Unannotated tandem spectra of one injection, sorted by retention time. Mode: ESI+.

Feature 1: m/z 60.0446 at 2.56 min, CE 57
50.523 11
51.440 12
60.045 999

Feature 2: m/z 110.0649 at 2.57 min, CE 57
58.070 621
82.070 246
100.081 999
110.066 950

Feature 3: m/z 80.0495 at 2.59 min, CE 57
53.039 37
80.049 999

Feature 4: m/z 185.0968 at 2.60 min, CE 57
58.070 68
100.081 101
110.065 999

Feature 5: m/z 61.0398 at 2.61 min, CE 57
61.040 999

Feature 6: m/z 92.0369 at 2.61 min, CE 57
52.019 999
85.793 582

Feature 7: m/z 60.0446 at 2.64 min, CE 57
60.045 999
60.067 13
60.081 55

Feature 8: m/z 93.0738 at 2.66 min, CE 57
68.464 999

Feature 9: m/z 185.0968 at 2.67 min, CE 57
58.070 74
100.081 138
110.065 999

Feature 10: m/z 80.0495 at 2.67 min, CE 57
53.039 35
80.049 999

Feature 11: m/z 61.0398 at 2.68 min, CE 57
61.040 999

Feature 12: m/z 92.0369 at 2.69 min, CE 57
52.018 999
65.867 701
66.270 609
81.181 668
82.271 632
89.539 618

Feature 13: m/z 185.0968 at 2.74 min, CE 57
58.070 95
82.070 40
100.081 169
110.065 999
110.076 138

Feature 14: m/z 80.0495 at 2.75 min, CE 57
53.039 45
80.049 999

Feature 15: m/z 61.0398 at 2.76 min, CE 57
61.040 999

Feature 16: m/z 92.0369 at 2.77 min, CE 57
52.018 999
76.909 481

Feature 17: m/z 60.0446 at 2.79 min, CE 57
56.487 12
60.045 999

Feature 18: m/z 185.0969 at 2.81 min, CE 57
58.070 91
100.081 167
110.065 999

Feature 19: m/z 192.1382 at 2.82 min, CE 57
54.671 53
67.054 70
76.241 45
118.430 47
192.138 999

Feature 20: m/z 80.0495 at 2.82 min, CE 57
53.039 36
80.049 999

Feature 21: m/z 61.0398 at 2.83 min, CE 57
61.040 999

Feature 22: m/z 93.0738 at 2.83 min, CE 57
51.447 999
57.665 971
59.071 996
64.398 916

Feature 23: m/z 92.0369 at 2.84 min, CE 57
61.675 999
84.883 940

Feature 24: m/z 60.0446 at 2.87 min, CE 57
51.902 11
60.045 999

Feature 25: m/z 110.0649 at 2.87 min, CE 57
52.030 56
58.070 475
82.070 292
100.080 920
110.065 999

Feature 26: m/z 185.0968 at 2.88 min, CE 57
58.070 104
82.070 36
100.081 163
110.065 999
110.076 130

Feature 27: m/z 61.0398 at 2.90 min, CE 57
61.040 999

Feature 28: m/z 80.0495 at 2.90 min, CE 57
53.039 36
80.049 999

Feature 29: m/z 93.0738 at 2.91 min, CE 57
70.717 999
85.799 942

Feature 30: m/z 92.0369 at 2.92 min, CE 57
50.974 377
52.019 999
53.934 375
54.058 422
54.896 402
55.043 348
58.050 413
64.066 430
64.970 421
64.981 411
71.054 435
75.960 472
76.041 412
77.009 418
81.080 364
81.989 446
85.921 445

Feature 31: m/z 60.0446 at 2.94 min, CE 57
60.045 999
60.081 60
60.085 13

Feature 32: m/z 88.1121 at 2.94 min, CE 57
70.065 622
88.112 999

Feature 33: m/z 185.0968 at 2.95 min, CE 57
58.070 72
82.070 31
100.081 151
110.065 999

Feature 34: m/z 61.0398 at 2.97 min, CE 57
61.040 999

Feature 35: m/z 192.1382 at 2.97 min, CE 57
57.197 59
63.762 47
63.821 46
77.308 54
96.044 79
104.904 67
192.138 999

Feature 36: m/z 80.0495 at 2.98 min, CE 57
53.039 34
80.049 999

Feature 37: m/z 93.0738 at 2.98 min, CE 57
86.815 967
87.329 999

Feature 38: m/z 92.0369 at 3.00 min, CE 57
52.019 999
71.917 462
84.383 467
86.645 449

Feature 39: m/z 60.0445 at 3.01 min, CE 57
60.045 999
60.081 63

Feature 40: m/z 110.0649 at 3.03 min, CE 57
58.070 442
82.070 127
100.081 884
107.944 100
110.066 999

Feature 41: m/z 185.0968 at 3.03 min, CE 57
58.070 99
82.070 32
100.080 155
110.065 999
116.972 48
185.094 35

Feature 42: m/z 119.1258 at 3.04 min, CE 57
60.078 71
61.084 442
62.092 222
83.981 51
96.052 72
114.047 42
119.126 999

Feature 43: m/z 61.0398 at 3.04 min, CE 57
56.235 12
61.040 999

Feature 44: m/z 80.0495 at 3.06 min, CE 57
53.039 39
80.049 999

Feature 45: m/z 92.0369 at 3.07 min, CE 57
51.497 514
52.018 999
75.089 710
78.773 541

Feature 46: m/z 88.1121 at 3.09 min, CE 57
70.065 568
88.112 999

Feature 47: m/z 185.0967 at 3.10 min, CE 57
57.935 73
58.070 93
58.943 62
100.081 121
104.899 55
110.065 999
114.956 52
116.972 130
117.980 59
149.072 56
185.093 80

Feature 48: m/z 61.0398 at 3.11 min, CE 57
61.040 999

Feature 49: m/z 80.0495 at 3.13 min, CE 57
53.039 32
80.049 999

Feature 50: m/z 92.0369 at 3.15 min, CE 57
52.018 999
57.437 729
58.425 740
78.936 721
79.633 728

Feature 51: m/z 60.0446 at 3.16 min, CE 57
50.091 10
60.045 999

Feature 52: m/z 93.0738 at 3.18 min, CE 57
51.467 999
57.517 942
63.756 899
70.326 846
87.656 898

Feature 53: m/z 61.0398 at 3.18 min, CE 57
61.040 999

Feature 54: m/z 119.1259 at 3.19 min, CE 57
60.078 57
61.084 450
62.092 292
96.053 86
119.126 999

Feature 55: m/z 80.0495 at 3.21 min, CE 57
53.039 41
80.049 999

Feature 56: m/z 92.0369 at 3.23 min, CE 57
52.019 999
79.462 620

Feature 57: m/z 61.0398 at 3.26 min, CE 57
60.262 11
61.040 999

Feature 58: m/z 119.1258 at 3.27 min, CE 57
56.022 38
60.078 47
61.084 370
62.092 233
96.053 74
119.126 999

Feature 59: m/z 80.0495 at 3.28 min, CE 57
53.039 36
80.049 999

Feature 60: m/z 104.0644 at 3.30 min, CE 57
57.031 60
58.037 43
58.065 38
62.929 86
76.070 999
104.064 505

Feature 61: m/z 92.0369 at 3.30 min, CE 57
50.550 812
52.018 999
53.264 880
61.900 867

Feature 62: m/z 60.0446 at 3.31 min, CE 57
60.045 999
60.081 51

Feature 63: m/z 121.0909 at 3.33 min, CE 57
76.069 393
82.867 321
93.045 528
104.064 999

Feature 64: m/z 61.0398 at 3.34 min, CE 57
61.040 999

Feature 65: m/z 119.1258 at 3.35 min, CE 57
58.065 28
60.078 73
61.084 449
62.092 260
96.053 40
106.048 20
119.126 999

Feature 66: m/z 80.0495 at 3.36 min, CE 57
53.039 34
80.050 999

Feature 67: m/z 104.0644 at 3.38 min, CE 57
57.031 57
62.929 71
76.070 999
104.064 490

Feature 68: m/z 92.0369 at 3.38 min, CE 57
52.018 999
62.832 706
64.095 694
77.755 777
85.963 793
87.142 678

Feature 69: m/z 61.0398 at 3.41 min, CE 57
56.461 11
61.040 999

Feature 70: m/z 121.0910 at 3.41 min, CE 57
76.069 309
93.045 404
104.064 999

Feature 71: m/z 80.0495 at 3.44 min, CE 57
53.039 34
80.049 999

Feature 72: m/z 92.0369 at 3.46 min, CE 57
52.018 999
59.552 421

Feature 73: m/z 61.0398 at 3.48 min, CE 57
61.040 999

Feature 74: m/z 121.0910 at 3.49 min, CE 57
76.070 371
93.045 628
104.064 999

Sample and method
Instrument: Thermo Q Exactive HF hybrid Orbitrap
Run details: run type: blank
Project: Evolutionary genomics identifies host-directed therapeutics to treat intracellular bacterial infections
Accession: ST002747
